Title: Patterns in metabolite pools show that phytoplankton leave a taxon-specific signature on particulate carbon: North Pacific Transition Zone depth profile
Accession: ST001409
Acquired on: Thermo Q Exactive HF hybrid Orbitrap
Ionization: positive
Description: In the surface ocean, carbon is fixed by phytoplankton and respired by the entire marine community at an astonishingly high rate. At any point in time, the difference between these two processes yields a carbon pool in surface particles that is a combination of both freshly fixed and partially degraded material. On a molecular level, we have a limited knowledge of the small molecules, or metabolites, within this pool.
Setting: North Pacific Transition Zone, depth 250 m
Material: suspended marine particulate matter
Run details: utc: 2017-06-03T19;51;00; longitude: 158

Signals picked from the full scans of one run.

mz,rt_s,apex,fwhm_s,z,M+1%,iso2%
394.189,394,5.0e4,260,-,-,-
177.077,394,4.6e4,90,-,-,-
399.394,394,3.6e4,5,-,-,-
173.129,394,3.4e4,5,-,-,-
161.096,395,3.4e4,34,-,-,-
236.910,395,3.3e4,11,-,-,-
95.044,396,3.9e4,17,-,-,-
278.211,397,9.1e4,398,-,-,-
111.075,397,4.5e4,6,-,-,-
174.103,397,4.1e4,34,-,-,-
385.197,397,3.6e4,15,-,-,-
238.119,397,3.6e4,20,-,-,-
140.071,397,3.4e4,8,-,-,-
165.139,397,3.2e4,18,-,-,-
218.103,397,3.0e4,14,-,-,-
228.098,397,1.4e5,15,-,-,-
242.223,397,6.3e4,99,-,-,-
439.186,397,4.6e4,14,-,-,-
107.050,397,3.8e4,16,-,-,-
152.128,397,3.7e4,26,-,-,-
206.129,397,3.6e4,26,-,-,-
172.097,397,3.5e4,12,-,-,-
92.071,397,3.4e4,10,-,-,-
284.295,397,3.3e4,6,-,-,-
198.099,398,5.7e4,20,-,-,-
153.066,399,5.8e4,238,-,-,-
85.051,399,3.2e4,6,-,-,-
340.123,400,3.7e4,16,-,-,-
243.134,400,3.2e4,20,-,-,-
238.107,401,1.2e5,25,-,-,-
240.171,401,3.9e4,14,-,-,-
101.060,401,3.5e4,5,-,-,-
179.082,401,3.2e4,8,-,-,-
181.014,401,3.1e4,5,-,-,-
106.066,401,3.1e4,8,-,-,-
281.150,401,2.8e4,6,-,-,-
256.300,402,5.4e4,85,-,-,-
155.118,402,4.6e4,92,-,-,-
186.222,402,3.8e4,8,-,-,-
198.113,403,1.3e5,162,-,-,-
114.128,403,4.3e4,19,-,-,-
209.103,403,3.4e4,30,-,-,-
237.123,403,2.6e4,5,-,-,-
467.134,404,4.5e4,9,-,-,-
64.065,404,4.1e4,9,-,-,-
176.118,404,4.0e4,8,-,-,-
238.915,404,3.9e4,25,-,-,-
227.526,404,3.7e4,17,-,-,-
195.123,405,5.6e4,20,-,-,-
170.129,405,4.8e4,211,-,-,-
95.086,406,3.6e4,29,-,-,-
318.170,406,3.5e4,25,-,-,-
220.133,406,3.3e4,9,-,-,-
164.107,406,3.2e4,14,-,-,-
211.108,406,3.0e4,14,-,-,-
196.108,406,7.2e4,85,-,-,-
243.207,406,6.2e4,269,-,-,-
100.051,406,6.2e4,47,-,-,-
164.093,406,5.7e4,136,-,-,-
139.988,406,5.7e4,15,-,-,-
429.005,406,5.7e4,17,-,-,-
169.109,406,5.6e4,86,-,-,-
145.097,406,5.3e4,117,-,-,-
73.077,406,5.2e4,10,-,-,-
184.108,406,4.8e4,14,-,-,-
108.056,406,4.6e4,18,-,-,-
144.077,406,4.4e4,86,-,-,-
176.093,406,4.1e4,25,-,-,-
161.082,406,4.1e4,22,-,-,-
416.987,406,4.0e4,15,-,-,-
89.035,406,3.4e4,19,-,-,-
156.138,406,3.2e4,11,-,-,-
336.326,407,4.4e4,25,-,-,-
201.113,407,3.3e4,6,-,-,-
200.103,407,3.2e4,9,-,-,-
251.985,407,2.9e4,10,-,-,-
283.165,408,4.1e4,52,-,-,-
326.056,408,3.7e4,16,-,-,-
120.091,408,3.6e4,11,-,-,-
187.097,408,3.1e4,5,-,-,-
406.223,408,2.6e4,10,-,-,-
380.174,409,7.3e4,67,-,-,-
110.080,409,5.2e4,157,-,-,-
218.104,409,4.4e4,6,-,-,-
150.091,409,3.4e4,10,-,-,-
203.129,409,3.1e4,13,-,-,-
329.280,410,6.3e4,119,-,-,-
218.129,410,4.4e4,122,-,-,-
280.121,410,4.0e4,72,-,-,-
284.197,410,3.2e4,11,-,-,-
166.117,410,2.9e4,11,-,-,-
154.072,410,2.9e4,5,-,-,-
151.144,412,7.0e4,14,-,-,-
261.160,412,5.8e4,69,-,-,-
97.065,412,4.2e4,15,-,-,-
225.123,412,3.8e4,38,-,-,-
114.128,412,3.7e4,6,-,-,-
237.124,412,2.9e4,7,-,-,-
181.014,412,2.7e4,5,-,-,-
149.060,413,5.4e4,50,-,-,-
226.180,413,3.2e4,11,-,-,-
184.064,414,1.4e5,14,-,-,-
227.528,414,3.5e4,14,-,-,-
249.185,414,3.5e4,15,-,-,-
356.938,414,3.0e4,7,-,-,-
77.073,415,4.6e4,20,-,-,-
240.123,415,3.4e4,14,-,-,-
176.118,416,3.9e4,19,-,-,-
245.150,416,3.6e4,24,-,-,-
396.169,416,3.6e4,8,-,-,-
167.101,416,3.1e4,7,-,-,-
235.156,416,3.0e4,11,-,-,-
126.078,416,1.3e5,153,-,-,-
551.210,416,1.1e5,86,-,-,-
117.103,416,4.9e4,56,-,-,-
183.113,416,4.5e4,146,-,-,-
238.119,416,3.5e4,14,-,-,-
201.113,416,2.9e4,5,-,-,-
456.153,417,4.6e4,12,-,-,-
215.103,417,3.5e4,30,-,-,-
126.111,417,3.4e4,8,-,-,-
85.051,417,3.3e4,14,-,-,-
230.150,417,2.8e4,5,-,-,-
212.895,418,4.1e4,44,-,-,-
127.106,418,2.9e4,5,-,-,-
165.077,420,5.4e4,119,-,-,-
133.076,420,4.5e4,5,-,-,-
385.197,420,4.5e4,13,-,-,-
323.138,420,3.8e4,8,-,-,-
154.086,420,3.7e4,45,-,-,-
192.088,420,3.7e4,7,-,-,-
111.075,420,3.5e4,18,-,-,-
147.055,420,3.0e4,7,-,-,-
249.123,421,4.5e4,96,-,-,-
276.093,421,3.3e4,9,-,-,-
192.139,422,2.9e4,11,-,-,-
154.073,423,3.2e4,7,-,-,-
148.039,424,4.5e4,25,-,-,-
161.082,424,3.5e4,10,-,-,-
240.123,424,3.2e4,8,-,-,-
174.103,425,3.5e4,12,-,-,-
256.264,425,3.4e4,7,-,-,-
161.071,425,3.2e4,12,-,-,-
184.097,425,3.0e4,10,-,-,-
422.184,426,6.4e4,125,-,-,-
165.139,426,3.9e4,13,-,-,-
251.985,426,3.3e4,19,-,-,-
64.065,426,3.2e4,8,-,-,-
162.113,426,8.5e4,44,-,-,-
174.113,426,8.4e4,23,-,-,-
167.118,426,4.0e4,29,-,-,-
226.180,426,3.1e4,5,-,-,-
540.711,427,3.5e4,5,-,-,-
336.148,427,3.5e4,10,-,-,-
356.280,428,5.2e4,48,-,-,-
183.113,428,4.7e4,11,-,-,-
154.061,428,3.9e4,8,-,-,-
438.179,428,3.8e4,5,-,-,-
331.202,428,3.7e4,14,-,-,-
194.104,428,3.0e4,7,-,-,-
73.077,429,5.1e4,18,-,-,-
166.117,429,3.8e4,15,-,-,-
187.097,429,3.2e4,10,-,-,-
166.975,429,3.1e4,11,-,-,-
540.213,430,4.6e4,8,-,-,-
115.123,430,3.7e4,5,-,-,-
112.059,431,4.8e4,23,-,-,-
249.185,431,4.5e4,14,-,-,-
154.086,431,4.5e4,32,-,-,-
243.207,431,4.3e4,17,-,-,-
114.128,431,4.1e4,5,-,-,-
146.081,431,3.5e4,21,-,-,-
229.118,432,7.0e4,111,-,-,-
184.133,432,4.8e4,23,-,-,-
210.076,432,4.4e4,40,-,-,-
62.982,432,4.2e4,36,-,-,-
121.076,432,3.5e4,8,-,-,-
152.071,433,1.5e5,22,-,-,-
195.124,433,5.0e4,10,-,-,-
211.108,433,5.0e4,29,-,-,-
138.091,433,4.9e4,96,-,-,-
113.035,433,4.0e4,28,-,-,-
256.264,433,3.9e4,6,-,-,-
210.124,433,3.0e4,4,-,-,-
124.041,434,1.1e5,34,-,-,-
183.161,434,8.9e4,174,-,-,-
114.055,434,4.7e4,189,-,-,-
105.045,434,4.3e4,35,-,-,-
172.110,434,4.0e4,46,-,-,-
154.072,434,3.5e4,6,-,-,-
168.088,435,4.3e4,55,-,-,-
176.093,435,3.9e4,5,-,-,-
155.107,435,3.8e4,14,-,-,-
100.059,435,4.7e4,256,-,-,-
226.108,435,4.0e4,7,-,-,-
446.865,435,3.7e4,24,-,-,-
190.050,435,3.6e4,39,-,-,-
150.092,435,3.3e4,8,-,-,-
434.669,436,8.6e4,82,-,-,-
330.264,436,4.0e4,70,-,-,-
192.124,436,4.0e4,13,-,-,-
165.077,436,3.7e4,5,-,-,-
243.593,437,4.2e4,18,-,-,-
340.165,437,4.1e4,23,-,-,-
186.160,437,3.5e4,17,-,-,-
134.118,438,6.8e4,114,-,-,-
64.065,438,4.4e4,18,-,-,-
285.181,438,4.2e4,27,-,-,-
244.264,438,3.9e4,5,-,-,-
336.326,438,3.7e4,21,-,-,-
658.251,439,1.0e5,95,-,-,-
189.124,439,7.6e4,23,-,-,-
230.150,439,3.9e4,14,-,-,-
143.049,439,3.8e4,14,-,-,-
438.180,439,3.6e4,5,-,-,-
140.118,440,8.1e4,144,-,-,-
147.113,440,7.5e4,163,-,-,-
210.113,440,5.3e4,165,-,-,-
200.103,440,5.0e4,109,-,-,-
155.093,440,3.1e4,11,-,-,-
167.045,441,9.7e4,220,-,-,-
214.127,441,6.0e4,204,-,-,-
227.528,441,5.0e4,6,-,-,-
313.996,441,4.3e4,21,-,-,-
111.075,441,3.4e4,12,-,-,-
127.070,442,9.8e4,71,-,-,-
152.118,442,4.4e4,33,-,-,-
166.109,442,4.4e4,45,-,-,-
156.991,443,1.3e5,5,-,-,-
89.035,443,7.3e4,27,-,-,-
456.151,443,5.8e4,15,-,-,-
139.988,443,5.4e4,22,-,-,-
195.113,443,5.0e4,216,-,-,-
199.181,443,5.0e4,72,-,-,-
156.113,443,4.9e4,46,-,-,-
184.108,443,4.5e4,24,-,-,-
122.547,443,4.3e4,11,-,-,-
136.076,443,3.8e4,32,-,-,-
159.113,443,3.7e4,12,-,-,-
245.150,443,3.7e4,10,-,-,-
173.092,443,3.4e4,9,-,-,-
461.140,444,1.0e5,89,-,-,-
539.712,444,6.3e4,41,-,-,-
234.912,444,5.2e4,118,-,-,-
242.223,444,4.6e4,14,-,-,-
82.014,444,3.5e4,9,-,-,-
283.166,444,3.5e4,11,-,-,-
172.097,444,8.1e4,20,-,-,-
329.622,444,7.4e4,71,-,-,-
118.181,444,6.0e4,15,-,-,-
132.077,444,4.5e4,40,-,-,-
149.071,444,4.1e4,8,-,-,-
105.045,444,4.0e4,8,-,-,-
161.082,444,3.4e4,8,-,-,-
130.061,444,3.2e4,7,-,-,-
151.035,445,6.7e4,29,-,-,-
94.546,445,4.8e4,9,-,-,-
97.065,445,4.4e4,25,-,-,-
167.101,445,3.4e4,7,-,-,-
86.097,446,6.8e4,56,-,-,-
202.108,446,4.6e4,24,-,-,-
356.280,446,4.3e4,68,-,-,-
135.092,446,3.2e4,8,-,-,-
188.128,447,5.5e4,140,-,-,-
297.160,447,5.0e4,12,-,-,-
868.344,447,4.4e4,7,-,-,-
439.211,447,4.2e4,11,-,-,-
136.062,447,4.2e4,23,-,-,-
445.666,448,1.0e5,17,-,-,-
118.419,448,7.8e4,14,-,-,-
212.033,448,6.7e4,174,-,-,-
113.084,448,6.1e4,110,-,-,-
115.051,448,5.8e4,139,-,-,-
190.050,448,4.6e4,6,-,-,-
183.113,448,4.1e4,10,-,-,-
113.035,448,4.0e4,10,-,-,-
176.118,448,3.9e4,8,-,-,-
209.103,448,3.3e4,26,-,-,-
126.111,448,3.2e4,9,-,-,-
578.274,449,8.5e4,103,-,-,-
96.058,449,7.6e4,107,-,-,-
130.134,449,7.6e4,83,-,-,-
124.112,449,4.9e4,334,-,-,-
112.062,449,4.4e4,16,-,-,-
85.052,449,4.4e4,8,-,-,-
357.098,449,4.3e4,14,-,-,-
205.127,449,4.1e4,8,-,-,-
332.186,449,3.9e4,13,-,-,-
438.179,449,3.4e4,12,-,-,-
234.134,449,3.1e4,12,-,-,-
191.129,449,2.9e4,7,-,-,-
158.154,450,1.0e5,40,-,-,-
117.756,450,9.7e4,12,-,-,-
118.419,450,9.1e4,6,-,-,-
551.708,450,9.0e4,60,-,-,-
227.526,450,6.5e4,41,-,-,-
385.197,450,6.4e4,86,-,-,-
316.285,450,4.7e4,12,-,-,-
95.086,450,4.5e4,7,-,-,-
150.091,450,4.2e4,10,-,-,-
140.069,450,4.2e4,12,-,-,-
115.095,450,3.9e4,72,-,-,-
243.135,450,3.8e4,9,-,-,-
288.144,450,3.6e4,45,-,-,-
230.150,450,3.5e4,12,-,-,-
236.073,451,1.3e5,127,-,-,-
435.167,451,8.1e4,26,-,-,-
540.213,451,5.5e4,19,-,-,-
394.190,451,5.3e4,6,-,-,-
259.255,451,4.7e4,12,-,-,-
244.133,451,4.6e4,12,-,-,-
176.139,451,4.2e4,11,-,-,-
136.076,451,4.1e4,10,-,-,-
313.044,451,3.4e4,14,-,-,-
113.060,451,3.3e4,5,-,-,-
421.200,452,6.7e4,70,-,-,-
323.175,452,6.7e4,99,-,-,-
382.201,452,5.4e4,144,-,-,-
299.161,452,5.3e4,202,-,-,-
226.108,452,4.3e4,13,-,-,-
328.202,452,4.1e4,13,-,-,-
227.530,452,3.9e4,9,-,-,-
142.123,452,3.8e4,31,-,-,-
505.221,452,3.7e4,7,-,-,-
225.123,452,3.6e4,16,-,-,-
114.128,452,3.5e4,7,-,-,-
270.279,452,2.8e4,14,-,-,-
426.182,452,2.8e4,6,-,-,-
181.097,453,7.6e4,58,-,-,-
356.938,453,4.2e4,19,-,-,-
94.547,453,2.8e4,6,-,-,-
146.081,453,4.0e4,5,-,-,-
331.202,453,3.4e4,8,-,-,-
364.165,453,3.3e4,18,-,-,-
108.056,454,4.3e4,54,-,-,-
268.104,455,4.9e4,11,-,-,-
122.547,455,4.1e4,16,-,-,-
204.113,455,3.0e4,11,-,-,-
105.066,456,8.5e4,146,-,-,-
194.093,456,4.5e4,12,-,-,-
149.107,456,2.9e4,7,-,-,-
107.072,457,1.5e5,17,-,-,-
425.178,457,1.1e5,132,-,-,-
166.109,457,4.2e4,26,-,-,-
155.118,457,3.8e4,22,-,-,-
177.077,457,3.6e4,22,-,-,-
203.129,457,3.5e4,5,-,-,-
242.150,457,3.5e4,7,-,-,-
249.185,457,3.2e4,13,-,-,-
211.867,457,3.0e4,6,-,-,-
315.158,458,1.2e5,110,-,-,-
867.340,458,7.9e4,87,-,-,-
236.910,458,4.7e4,70,-,-,-
339.921,458,4.4e4,52,-,-,-
150.058,458,4.1e4,14,-,-,-
208.108,458,3.7e4,10,-,-,-
183.113,458,3.5e4,7,-,-,-
332.186,458,3.1e4,19,-,-,-
135.092,458,2.8e4,11,-,-,-
152.057,459,8.8e4,14,-,-,-
132.077,459,5.0e4,74,-,-,-
165.077,459,4.3e4,26,-,-,-
131.163,459,4.2e4,14,-,-,-
214.119,459,3.6e4,59,-,-,-
191.129,459,3.3e4,18,-,-,-
102.055,460,4.7e4,42,-,-,-
259.255,460,3.6e4,5,-,-,-
107.050,460,3.2e4,6,-,-,-
244.119,461,5.2e4,378,-,-,-
175.087,461,4.4e4,93,-,-,-
656.754,462,7.2e4,8,-,-,-
105.045,462,3.0e4,14,-,-,-
270.148,462,2.5e4,7,-,-,-
202.108,462,4.8e4,123,-,-,-
261.160,462,4.4e4,15,-,-,-
199.181,462,3.4e4,17,-,-,-
447.161,464,1.1e5,79,-,-,-
126.055,464,4.7e4,20,-,-,-
167.118,464,4.0e4,32,-,-,-
184.108,464,3.2e4,13,-,-,-
283.166,464,2.7e4,12,-,-,-
193.020,465,9.0e4,15,-,-,-
176.092,465,8.2e4,16,-,-,-
138.088,465,6.9e4,27,-,-,-
238.915,465,4.6e4,98,-,-,-
136.076,465,3.8e4,6,-,-,-
161.096,465,3.8e4,5,-,-,-
169.127,466,1.1e5,22,-,-,-
152.047,466,8.4e4,88,-,-,-
164.118,466,5.7e4,57,-,-,-
150.092,466,3.5e4,9,-,-,-
416.987,466,3.1e4,9,-,-,-
142.052,466,2.9e4,14,-,-,-
95.086,467,4.0e4,16,-,-,-
154.061,467,2.6e4,8,-,-,-
184.133,468,4.8e4,23,-,-,-
297.160,468,3.7e4,102,-,-,-
138.091,468,3.7e4,24,-,-,-
209.129,468,3.5e4,11,-,-,-
107.050,468,3.4e4,5,-,-,-
